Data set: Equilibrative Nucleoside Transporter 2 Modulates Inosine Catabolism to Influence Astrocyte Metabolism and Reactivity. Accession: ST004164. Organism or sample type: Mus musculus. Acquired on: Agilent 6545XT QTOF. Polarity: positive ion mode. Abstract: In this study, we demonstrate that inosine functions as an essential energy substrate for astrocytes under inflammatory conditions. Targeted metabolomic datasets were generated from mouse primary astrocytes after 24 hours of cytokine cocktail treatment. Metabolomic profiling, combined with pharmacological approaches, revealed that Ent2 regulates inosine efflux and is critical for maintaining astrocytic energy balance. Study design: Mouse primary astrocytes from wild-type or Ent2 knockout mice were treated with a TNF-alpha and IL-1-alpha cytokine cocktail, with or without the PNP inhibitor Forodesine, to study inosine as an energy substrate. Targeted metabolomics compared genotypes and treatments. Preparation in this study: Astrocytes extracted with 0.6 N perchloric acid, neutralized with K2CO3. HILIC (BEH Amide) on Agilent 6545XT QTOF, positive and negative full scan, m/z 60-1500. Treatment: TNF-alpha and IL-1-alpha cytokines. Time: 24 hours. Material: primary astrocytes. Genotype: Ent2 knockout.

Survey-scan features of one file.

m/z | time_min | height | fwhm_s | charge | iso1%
114.092 | 12.31 | 2.7e2 | 4 | - | -
181.124 | 12.32 | 4.2e2 | 15 | - | -
250.891 | 12.33 | 3.3e2 | 3 | - | -
152.107 | 12.33 | 3.1e2 | 9 | - | -
123.054 | 12.34 | 3.0e2 | 3 | - | -
143.117 | 12.35 | 3.6e2 | 8 | - | -
110.096 | 12.35 | 3.4e2 | 22 | - | -
55.054 | 12.36 | 4.2e2 | 11 | - | -
111.044 | 12.36 | 3.7e2 | 12 | - | -
155.070 | 12.37 | 5.1e2 | 196 | - | -
155.107 | 12.38 | 3.1e2 | 8 | - | -
112.095 | 12.40 | 2.7e2 | 4 | - | -
109.064 | 12.41 | 5.3e2 | 7 | - | -
102.128 | 12.41 | 5.3e2 | 81 | - | -
108.080 | 12.41 | 3.6e2 | 11 | - | -
96.080 | 12.42 | 3.4e2 | 9 | - | -
123.055 | 12.42 | 3.3e2 | 14 | - | -
139.051 | 12.43 | 6.8e2 | 359 | - | -
103.086 | 12.44 | 7.5e2 | 143 | - | -
159.168 | 12.45 | 3.7e2 | 10 | - | -
123.081 | 12.46 | 1.3e3 | 144 | - | -
156.138 | 12.46 | 1.1e3 | 90 | - | -
195.123 | 12.46 | 4.6e2 | 4 | - | -
211.134 | 12.46 | 4.3e2 | 13 | - | -
155.107 | 12.46 | 3.9e2 | 9 | - | -
169.086 | 12.47 | 6.5e2 | 92 | - | -
239.127 | 12.47 | 2.9e2 | 13 | - | -
429.240 | 12.48 | 2.9e2 | 4 | - | -
94.065 | 12.49 | 3.2e2 | 11 | - | -
108.080 | 12.49 | 3.1e2 | 5 | - | -
123.117 | 12.51 | 4.1e2 | 87 | - | -
138.128 | 12.51 | 3.2e2 | 27 | - | -
169.133 | 12.51 | 3.0e2 | 8 | - | -
251.125 | 12.51 | 2.8e2 | 4 | - | -
183.102 | 12.52 | 4.8e2 | 127 | - | -
619.181 | 12.52 | 3.5e2 | 2 | - | -
82.065 | 12.52 | 3.0e2 | 5 | - | -
115.076 | 12.53 | 5.9e2 | 128 | - | -
413.265 | 12.53 | 4.3e2 | 73 | - | -
400.349 | 12.54 | 2.7e2 | 4 | - | -
101.060 | 12.55 | 5.4e2 | 155 | - | -
170.118 | 12.55 | 2.8e2 | 20 | - | -
82.914 | 12.56 | 4.9e2 | 49 | - | -
152.107 | 12.56 | 2.9e2 | 4 | - | -
421.328 | 12.56 | 9.3e2 | 143 | - | -
141.091 | 12.56 | 3.5e2 | 17 | - | -
250.891 | 12.56 | 3.3e2 | 16 | - | -
181.123 | 12.58 | 4.1e2 | 6 | - | -
96.081 | 12.58 | 3.8e2 | 9 | - | -
79.054 | 12.60 | 5.5e2 | 5 | - | -
391.284 | 12.61 | 4.8e2 | 148 | - | -
241.002 | 12.62 | 7.9e2 | 95 | - | -
113.060 | 12.62 | 6.6e2 | 118 | - | -
195.138 | 12.62 | 5.5e2 | 129 | - | -
137.097 | 12.62 | 5.2e2 | 13 | - | -
195.122 | 12.62 | 3.7e2 | 16 | - | -
251.982 | 12.63 | 7.5e2 | 70 | - | -
118.122 | 12.63 | 2.9e2 | 5 | - | -
121.101 | 12.64 | 7.6e2 | 78 | - | -
84.045 | 12.65 | 4.2e2 | 17 | - | -
196.966 | 12.66 | 3.4e2 | 5 | - | -
91.054 | 12.66 | 6.1e2 | 183 | - | -
85.065 | 12.67 | 4.6e2 | 69 | - | -
111.044 | 12.67 | 4.3e2 | 28 | - | -
102.091 | 12.68 | 3.2e2 | 4 | - | -
437.302 | 12.68 | 2.9e2 | 12 | - | -
196.169 | 12.69 | 9.9e2 | 93 | - | -
167.107 | 12.70 | 1.2e3 | 102 | - | -
55.054 | 12.70 | 4.5e2 | 23 | - | -
149.096 | 12.70 | 2.6e2 | 6 | - | -
202.105 | 12.71 | 5.5e2 | 130 | - | -
141.091 | 12.71 | 3.5e2 | 11 | - | -
110.060 | 12.71 | 3.4e2 | 4 | - | -
180.102 | 12.71 | 3.4e2 | 5 | - | -
170.117 | 12.71 | 3.3e2 | 14 | - | -
114.091 | 12.73 | 3.8e2 | 11 | - | -
123.055 | 12.73 | 3.5e2 | 17 | - | -
132.076 | 12.73 | 3.3e2 | 6 | - | -
107.086 | 12.74 | 5.1e2 | 169 | - | -
79.054 | 12.74 | 4.5e2 | 73 | - | -
169.133 | 12.74 | 3.4e2 | 8 | - | -
165.091 | 12.74 | 3.3e2 | 8 | - | -
97.065 | 12.75 | 1.2e3 | 162 | - | -
109.064 | 12.75 | 5.0e2 | 3 | - | -
463.317 | 12.75 | 2.9e2 | 5 | - | -
153.091 | 12.76 | 5.2e2 | 126 | - | -
155.108 | 12.76 | 3.7e2 | 22 | - | -
181.125 | 12.76 | 3.4e2 | 4 | - | -
109.101 | 12.76 | 6.5e2 | 226 | - | -
222.113 | 12.76 | 3.1e2 | 19 | - | -
96.081 | 12.77 | 3.0e2 | 4 | - | -
83.050 | 12.78 | 4.3e2 | 5 | - | -
137.097 | 12.79 | 5.8e2 | 15 | - | -
124.076 | 12.81 | 6.6e2 | 7 | - | -
213.992 | 12.81 | 3.5e2 | 56 | - | -
185.118 | 12.81 | 2.6e2 | 5 | - | -
112.095 | 12.81 | 4.4e2 | 39 | - | -
94.065 | 12.81 | 4.0e2 | 22 | - | -
253.226 | 12.81 | 3.4e2 | 3 | - | -
265.003 | 12.82 | 5.5e2 | 64 | - | -
429.239 | 12.82 | 2.6e2 | 2 | - | -
169.133 | 12.83 | 4.5e2 | 4 | - | -
152.107 | 12.83 | 3.2e2 | 10 | - | -
222.113 | 12.84 | 3.9e2 | 6 | - | -
239.127 | 12.84 | 2.8e2 | 5 | - | -
181.131 | 12.85 | 2.6e2 | 3 | - | -
114.092 | 12.87 | 4.1e2 | 22 | - | -
96.080 | 12.87 | 3.0e2 | 5 | - | -
84.045 | 12.87 | 2.8e2 | 4 | - | -
142.122 | 12.88 | 7.2e2 | 84 | - | -
266.864 | 12.88 | 2.9e2 | 5 | - | -
159.168 | 12.90 | 3.4e2 | 5 | - | -
136.062 | 12.91 | 5.0e2 | 142 | - | -
138.128 | 12.91 | 3.5e2 | 7 | - | -
141.091 | 12.92 | 2.8e2 | 5 | - | -
393.286 | 12.95 | 4.1e2 | 101 | - | -
110.096 | 12.95 | 3.5e2 | 10 | - | -
169.133 | 12.95 | 3.0e2 | 7 | - | -
108.044 | 12.96 | 3.9e2 | 9 | - | -
131.163 | 12.96 | 2.6e2 | 4 | - | -
110.060 | 12.96 | 2.5e2 | 6 | - | -
108.080 | 12.96 | 2.4e2 | 6 | - | -
153.138 | 12.98 | 4.5e2 | 83 | - | -
139.075 | 13.00 | 6.8e2 | 129 | - | -
82.065 | 13.00 | 3.2e2 | 10 | - | -
99.044 | 13.03 | 5.9e2 | 97 | - | -
96.080 | 13.03 | 3.8e2 | 9 | - | -
128.070 | 13.04 | 4.1e2 | 42 | - | -
124.076 | 13.05 | 7.6e2 | 10 | - | -
184.180 | 13.05 | 3.0e2 | 5 | - | -
81.070 | 13.06 | 9.2e2 | 139 | - | -
109.064 | 13.06 | 4.9e2 | 16 | - | -
253.227 | 13.06 | 3.6e2 | 32 | - | -
117.110 | 13.07 | 7.2e2 | 68 | - | -
152.107 | 13.07 | 3.2e2 | 4 | - | -
320.873 | 13.07 | 3.1e2 | 2 | - | -
239.212 | 13.07 | 2.3e2 | 6 | - | -
127.074 | 13.09 | 5.1e2 | 85 | - | -
55.054 | 13.09 | 3.9e2 | 9 | - | -
138.127 | 13.10 | 3.9e2 | 15 | - | -
165.090 | 13.10 | 2.6e2 | 4 | - | -
126.109 | 13.10 | 2.4e2 | 4 | - | -
100.082 | 13.10 | 3.9e2 | 28 | - | -
463.317 | 13.10 | 3.6e2 | 19 | - | -
111.044 | 13.12 | 2.5e2 | 4 | - | -
95.060 | 13.13 | 3.2e2 | 5 | - | -
125.071 | 13.14 | 5.6e2 | 106 | - | -
185.118 | 13.15 | 3.3e2 | 7 | - | -
195.123 | 13.15 | 4.2e2 | 20 | - | -
180.101 | 13.17 | 3.6e2 | 6 | - | -
255.196 | 13.17 | 2.9e2 | 4 | - | -
124.076 | 13.18 | 7.5e2 | 7 | - | -
112.076 | 13.18 | 4.9e2 | 56 | - | -
123.055 | 13.18 | 3.4e2 | 7 | - | -
132.076 | 13.18 | 3.2e2 | 4 | - | -
193.122 | 13.18 | 2.8e2 | 9 | - | -
239.127 | 13.18 | 2.8e2 | 6 | - | -
85.084 | 13.19 | 3.9e2 | 23 | - | -
118.122 | 13.19 | 3.3e2 | 5 | - | -
320.874 | 13.21 | 2.8e2 | 2 | - | -
155.108 | 13.23 | 3.5e2 | 9 | - | -
108.044 | 13.23 | 3.3e2 | 10 | - | -
110.060 | 13.23 | 3.1e2 | 9 | - | -
138.066 | 13.25 | 1.2e3 | 111 | - | -
130.142 | 13.25 | 3.2e2 | 5 | - | -
170.117 | 13.25 | 3.1e2 | 3 | - | -
214.180 | 13.26 | 4.8e2 | 47 | - | -
108.080 | 13.27 | 3.5e2 | 12 | - | -
138.127 | 13.27 | 3.4e2 | 8 | - | -
131.163 | 13.27 | 2.5e2 | 4 | - | -
239.127 | 13.28 | 2.9e2 | 10 | - | -
124.086 | 13.31 | 5.0e2 | 101 | - | -
180.101 | 13.31 | 3.4e2 | 4 | - | -
110.097 | 13.32 | 3.6e2 | 10 | - | -
94.065 | 13.32 | 3.4e2 | 19 | - | -
111.044 | 13.32 | 3.1e2 | 10 | - | -
169.133 | 13.34 | 3.8e2 | 20 | - | -
82.065 | 13.34 | 3.7e2 | 26 | - | -
152.107 | 13.35 | 4.2e2 | 11 | - | -
123.055 | 13.35 | 3.3e2 | 12 | - | -
185.118 | 13.35 | 3.4e2 | 2 | - | -
55.054 | 13.38 | 3.8e2 | 13 | - | -
128.070 | 13.38 | 3.3e2 | 6 | - | -
211.134 | 13.40 | 3.7e2 | 35 | - | -
463.317 | 13.40 | 3.1e2 | 7 | - | -
193.122 | 13.40 | 2.8e2 | 7 | - | -
180.102 | 13.41 | 3.6e2 | 3 | - | -
155.107 | 13.42 | 3.4e2 | 6 | - | -
124.076 | 13.43 | 7.6e2 | 9 | - | -
83.050 | 13.43 | 2.6e2 | 3 | - | -
102.128 | 13.44 | 3.8e2 | 19 | - | -
85.065 | 13.44 | 3.2e2 | 3 | - | -
213.992 | 13.45 | 2.6e2 | 3 | - | -
108.044 | 13.46 | 3.2e2 | 18 | - | -
95.060 | 13.48 | 3.5e2 | 8 | - | -
119.086 | 13.49 | 4.8e2 | 137 | - | -
181.125 | 13.49 | 3.9e2 | 8 | - | -
100.083 | 13.49 | 3.8e2 | 11 | - | -
85.065 | 13.50 | 4.2e2 | 15 | - | -
239.127 | 13.50 | 3.2e2 | 5 | - | -
180.102 | 13.50 | 3.1e2 | 7 | - | -
138.127 | 13.50 | 3.1e2 | 10 | - | -
169.133 | 13.51 | 3.8e2 | 11 | - | -
93.070 | 13.52 | 4.4e2 | 11 | - | -
108.080 | 13.55 | 3.8e2 | 4 | - | -
110.096 | 13.55 | 3.5e2 | 8 | - | -
96.080 | 13.55 | 3.3e2 | 8 | - | -
110.060 | 13.55 | 3.0e2 | 7 | - | -
123.117 | 13.56 | 3.6e2 | 10 | - | -
112.095 | 13.57 | 4.6e2 | 98 | - | -
181.131 | 13.58 | 2.7e2 | 6 | - | -
152.107 | 13.59 | 3.6e2 | 12 | - | -
55.054 | 13.60 | 3.3e2 | 8 | - | -
109.064 | 13.60 | 4.3e2 | 3 | - | -
253.227 | 13.60 | 3.1e2 | 16 | - | -
82.066 | 13.62 | 3.6e2 | 7 | - | -
100.082 | 13.62 | 2.9e2 | 20 | - | -
123.055 | 13.63 | 3.5e2 | 6 | - | -
181.125 | 13.65 | 3.3e2 | 4 | - | -
114.092 | 13.65 | 2.9e2 | 5 | - | -
75.092 | 13.66 | 3.8e2 | 8 | - | -
155.070 | 13.67 | 4.1e2 | 7 | - | -
93.070 | 13.70 | 3.7e2 | 18 | - | -
94.065 | 13.71 | 4.3e2 | 15 | - | -
55.054 | 13.71 | 2.8e2 | 4 | - | -
110.097 | 13.71 | 2.7e2 | 5 | - | -
180.102 | 13.72 | 2.7e2 | 8 | - | -
447.343 | 13.76 | 3.8e2 | 18 | - | -
123.117 | 13.76 | 3.4e2 | 5 | - | -
485.429 | 13.77 | 2.6e2 | 4 | - | -
108.080 | 13.79 | 3.2e2 | 8 | - | -
146.926 | 13.79 | 2.8e2 | 4 | - | -
105.954 | 13.80 | 5.2e2 | 135 | - | -
118.122 | 13.80 | 3.8e2 | 62 | - | -
214.180 | 13.80 | 3.4e2 | 4 | - | -
391.284 | 13.80 | 3.3e2 | 7 | - | -
88.112 | 13.80 | 2.6e2 | 5 | - | -
85.066 | 13.80 | 3.6e2 | 3 | - | -
108.044 | 13.81 | 2.8e2 | 5 | - | -
81.913 | 13.82 | 4.4e2 | 26 | - | -
184.180 | 13.82 | 3.1e2 | 3 | - | -
449.357 | 13.82 | 2.6e2 | 2 | - | -
169.133 | 13.82 | 2.6e2 | 2 | - | -
95.060 | 13.83 | 2.3e2 | 3 | - | -
143.118 | 13.85 | 6.2e2 | 35 | - | -
152.070 | 13.85 | 4.5e2 | 150 | - | -
115.076 | 13.85 | 3.5e2 | 6 | - | -
82.914 | 13.88 | 3.8e2 | 35 | - | -
112.076 | 13.88 | 3.7e2 | 9 | - | -
214.179 | 13.88 | 3.0e2 | 3 | - | -
372.830 | 13.90 | 3.2e2 | 5 | - | -
391.284 | 13.91 | 3.9e2 | 13 | - | -
183.102 | 13.91 | 3.2e2 | 8 | - | -
108.080 | 13.91 | 3.2e2 | 4 | - | -
153.138 | 13.92 | 3.9e2 | 23 | - | -
96.080 | 13.93 | 4.1e2 | 7 | - | -
110.096 | 13.93 | 3.9e2 | 28 | - | -
109.065 | 13.93 | 3.6e2 | 12 | - | -
162.899 | 13.93 | 3.0e2 | 6 | - | -
82.065 | 13.93 | 2.9e2 | 3 | - | -
169.133 | 13.94 | 3.0e2 | 4 | - | -
97.065 | 13.95 | 8.2e2 | 22 | - | -
393.286 | 13.96 | 3.5e2 | 8 | - | -
195.138 | 13.97 | 3.4e2 | 5 | - | -
198.197 | 13.97 | 3.4e2 | 12 | - | -
174.160 | 13.99 | 2.8e2 | 6 | - | -
153.091 | 14.00 | 3.4e2 | 5 | - | -
82.914 | 14.00 | 3.6e2 | 9 | - | -
425.362 | 14.01 | 2.7e2 | 9 | - | -
485.430 | 14.02 | 3.9e2 | 41 | - | -
104.071 | 14.03 | 3.1e2 | 4 | - | -
93.071 | 14.04 | 4.1e2 | 2 | - | -
123.091 | 14.04 | 3.2e2 | 6 | - | -
169.134 | 14.04 | 3.0e2 | 10 | - | -
99.044 | 14.05 | 3.7e2 | 8 | - | -
74.096 | 14.06 | 1.1e3 | 25 | - | -
142.122 | 14.06 | 2.9e2 | 5 | - | -
127.075 | 14.06 | 2.5e2 | 5 | - | -
115.076 | 14.08 | 3.9e2 | 6 | - | -
112.076 | 14.08 | 3.3e2 | 4 | - | -
95.060 | 14.08 | 2.8e2 | 4 | - | -
94.065 | 14.09 | 4.2e2 | 15 | - | -
183.102 | 14.10 | 3.0e2 | 3 | - | -
79.054 | 14.11 | 3.4e2 | 16 | - | -
170.129 | 14.11 | 2.4e2 | 4 | - | -
81.913 | 14.13 | 4.3e2 | 27 | - | -
129.102 | 14.15 | 1.1e3 | 24 | - | -
483.415 | 14.15 | 2.7e2 | 7 | - | -
124.076 | 14.18 | 4.5e2 | 10 | - | -
142.123 | 14.19 | 2.7e2 | 4 | - | -
78.956 | 14.19 | 2.6e2 | 4 | - | -
222.113 | 14.19 | 3.6e2 | 18 | - | -
198.197 | 14.19 | 3.3e2 | 5 | - | -
162.899 | 14.19 | 2.8e2 | 7 | - | -
117.110 | 14.22 | 2.9e2 | 2 | - | -
393.285 | 14.22 | 2.5e2 | 5 | - | -
217.104 | 14.25 | 2.8e2 | 4 | - | -
121.101 | 14.26 | 4.2e2 | 25 | - | -
96.080 | 14.26 | 2.9e2 | 10 | - | -
113.060 | 14.28 | 3.8e2 | 13 | - | -
198.196 | 14.29 | 3.4e2 | 4 | - | -
117.110 | 14.29 | 2.7e2 | 4 | - | -
99.044 | 14.30 | 2.8e2 | 7 | - | -
162.899 | 14.31 | 3.0e2 | 5 | - | -
152.070 | 14.32 | 3.4e2 | 3 | - | -
94.065 | 14.32 | 2.9e2 | 8 | - | -
184.920 | 14.34 | 2.9e2 | 3 | - | -
483.414 | 14.36 | 2.7e2 | 4 | - | -
78.956 | 14.39 | 3.4e2 | 9 | - | -
123.092 | 14.40 | 3.4e2 | 4 | - | -
104.993 | 14.40 | 2.7e2 | 8 | - | -
391.284 | 14.42 | 3.9e2 | 4 | - | -
156.139 | 14.42 | 3.2e2 | 23 | - | -
195.138 | 14.44 | 2.7e2 | 4 | - | -
153.138 | 14.45 | 3.6e2 | 17 | - | -
184.180 | 14.46 | 3.1e2 | 10 | - | -
263.145 | 14.46 | 2.9e2 | 3 | - | -
82.914 | 14.49 | 3.6e2 | 23 | - | -
95.060 | 14.49 | 3.4e2 | 2 | - | -
125.071 | 14.54 | 3.8e2 | 19 | - | -
158.996 | 14.54 | 3.2e2 | 7 | - | -
217.104 | 14.54 | 3.0e2 | 4 | - | -
393.285 | 14.56 | 3.3e2 | 31 | - | -
391.284 | 14.56 | 2.7e2 | 3 | - | -
195.122 | 14.57 | 3.7e2 | 6 | - | -
82.065 | 14.59 | 3.0e2 | 3 | - | -
124.076 | 14.59 | 5.2e2 | 15 | - | -
123.092 | 14.59 | 3.4e2 | 13 | - | -
176.875 | 14.60 | 4.4e2 | 117 | - | -
82.914 | 14.61 | 4.0e2 | 19 | - | -
77.038 | 14.62 | 3.7e2 | 3 | - | -
139.075 | 14.62 | 3.5e2 | 10 | - | -
263.145 | 14.63 | 4.3e2 | 15 | - | -
340.882 | 14.63 | 2.7e2 | 5 | - | -
117.110 | 14.64 | 3.4e2 | 7 | - | -
110.071 | 14.64 | 4.1e2 | 11 | - | -
152.070 | 14.65 | 3.5e2 | 20 | - | -
184.180 | 14.68 | 4.5e2 | 9 | - | -
153.138 | 14.69 | 2.9e2 | 3 | - | -
195.122 | 14.69 | 2.8e2 | 3 | - | -
139.075 | 14.71 | 4.0e2 | 41 | - | -
115.076 | 14.73 | 2.9e2 | 4 | - | -
391.283 | 14.76 | 2.7e2 | 6 | - | -
112.076 | 14.77 | 2.9e2 | 3 | - | -
118.122 | 14.78 | 3.4e2 | 16 | - | -
158.997 | 14.79 | 3.3e2 | 9 | - | -
425.362 | 14.80 | 2.9e2 | 4 | - | -
121.101 | 14.81 | 3.9e2 | 13 | - | -
91.054 | 14.81 | 3.8e2 | 18 | - | -
241.002 | 14.81 | 3.6e2 | 26 | - | -
77.038 | 14.82 | 3.2e2 | 7 | - | -
169.086 | 14.82 | 2.4e2 | 5 | - | -
97.065 | 14.83 | 5.5e2 | 7 | - | -
195.123 | 14.83 | 3.9e2 | 9 | - | -
84.964 | 14.83 | 2.5e2 | 6 | - | -
117.110 | 14.84 | 3.2e2 | 10 | - | -
485.429 | 14.84 | 2.9e2 | 5 | - | -
158.997 | 14.87 | 3.9e2 | 11 | - | -
263.145 | 14.87 | 3.2e2 | 22 | - | -
184.180 | 14.89 | 3.2e2 | 12 | - | -
180.979 | 14.89 | 2.7e2 | 3 | - | -
109.101 | 14.89 | 3.2e2 | 14 | - | -
96.080 | 14.90 | 3.8e2 | 4 | - | -
124.076 | 14.91 | 4.7e2 | 5 | - | -
82.065 | 14.91 | 3.7e2 | 15 | - | -
112.076 | 14.92 | 2.8e2 | 4 | - | -
217.104 | 14.93 | 3.0e2 | 5 | - | -
169.086 | 14.94 | 2.8e2 | 6 | - | -
117.110 | 14.98 | 2.8e2 | 5 | - | -
156.139 | 14.99 | 3.3e2 | 8 | - | -
140.002 | 14.99 | 2.9e2 | 6 | - | -
97.065 | 14.99 | 7.1e2 | 4 | - | -
78.956 | 14.99 | 3.6e2 | 4 | - | -
124.076 | 15.04 | 5.5e2 | 10 | - | -
119.088 | 15.05 | 2.9e2 | 3 | - | -
123.091 | 15.07 | 3.5e2 | 12 | - | -
82.914 | 15.07 | 3.1e2 | 5 | - | -
149.024 | 15.09 | 4.0e2 | 55 | - | -
112.076 | 15.09 | 2.9e2 | 6 | - | -
195.123 | 15.10 | 3.5e2 | 11 | - | -
77.038 | 15.10 | 3.3e2 | 4 | - | -
96.080 | 15.10 | 3.0e2 | 3 | - | -
79.054 | 15.12 | 3.1e2 | 7 | - | -
241.002 | 15.12 | 2.5e2 | 5 | - | -
391.284 | 15.14 | 3.4e2 | 10 | - | -
117.110 | 15.15 | 3.0e2 | 3 | - | -
169.085 | 15.19 | 2.9e2 | 5 | - | -
81.913 | 15.20 | 4.2e2 | 54 | - | -
152.070 | 15.21 | 4.8e2 | 53 | - | -
393.286 | 15.21 | 2.9e2 | 8 | - | -
156.140 | 15.21 | 2.7e2 | 4 | - | -
109.101 | 15.23 | 3.3e2 | 3 | - | -
91.054 | 15.24 | 3.7e2 | 16 | - | -
485.429 | 15.24 | 3.0e2 | 4 | - | -
93.070 | 15.24 | 3.4e2 | 18 | - | -
112.095 | 15.26 | 4.6e2 | 31 | - | -
241.002 | 15.27 | 3.5e2 | 9 | - | -
113.060 | 15.27 | 3.2e2 | 5 | - | -
119.087 | 15.29 | 4.0e2 | 10 | - | -
143.018 | 15.31 | 3.2e2 | 5 | - | -
